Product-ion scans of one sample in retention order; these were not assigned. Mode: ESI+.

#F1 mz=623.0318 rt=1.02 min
strong (>30%): 540.0025 558.0154 623.0319
medium (5-30%): 163.0061 393.9597 413.9698 415.9617 455.9789 475.9877 477.9822

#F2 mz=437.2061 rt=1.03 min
strong (>30%): 110.0278 156.0418 195.0585 211.0809 260.0709
medium (5-30%): 141.0644 163.0056 169.0645 434.1724 437.2023

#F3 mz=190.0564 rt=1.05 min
strong (>30%): 190.0564
medium (5-30%): 111.9958 133.0146 134.0206 144.0443 146.0233 147.0310 162.0576 188.0398 188.0768

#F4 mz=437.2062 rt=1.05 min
strong (>30%): 110.0274 156.0419 195.0581 211.0809 260.0692
medium (5-30%): 141.0646 157.0436 163.0057 434.1729 437.2118

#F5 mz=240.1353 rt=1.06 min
strong (>30%): 96.0328 98.9301 107.9998 122.0205 123.0035 135.0055 163.0059 192.0727 240.1352
medium (5-30%): 144.9911

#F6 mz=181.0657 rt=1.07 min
strong (>30%): 121.0352 122.0418 124.0099 133.0374
medium (5-30%): 108.0244 109.0319 132.0293 134.0215 135.0535 145.0400

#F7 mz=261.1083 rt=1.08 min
strong (>30%): 98.9302 116.9437 134.9584 261.1079
medium (5-30%): 148.0764 174.0604 188.0770 216.0742 244.0724 259.0938

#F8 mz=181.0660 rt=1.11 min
strong (>30%): 121.0347 133.0371
medium (5-30%): 108.0255 109.0323 122.0422 124.0104 134.0404 135.0531 145.0391
weak (<5%): 107.0159

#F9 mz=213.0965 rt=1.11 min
strong (>30%): 123.0504 135.0529 147.0547 149.0712 177.0707
medium (5-30%): 121.0345 122.0434 133.0361 134.0446 151.0522

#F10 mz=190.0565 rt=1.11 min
strong (>30%): 190.0567
medium (5-30%): 108.0010 133.0118 134.0210 145.0388 146.0238 147.0307 148.0378 160.0421 162.0571

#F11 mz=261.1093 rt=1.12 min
strong (>30%): 98.9296 116.9437 261.1074
medium (5-30%): 134.9586 137.0215 148.0763 164.0383 188.0422 216.0762 259.0889

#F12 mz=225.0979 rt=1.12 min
strong (>30%): 133.0365 135.0530 136.0373 147.0546 148.0635 159.0580 161.0740 177.0706 189.0717
medium (5-30%): 225.0979

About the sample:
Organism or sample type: Pseudomonas fluorescens
Acquired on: impact HD
Time: day 7
Extract: 50% methanol in water
Material: ground coffee culture extract
Title: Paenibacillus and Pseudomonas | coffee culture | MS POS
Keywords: Coffee, Microbial culture
Repository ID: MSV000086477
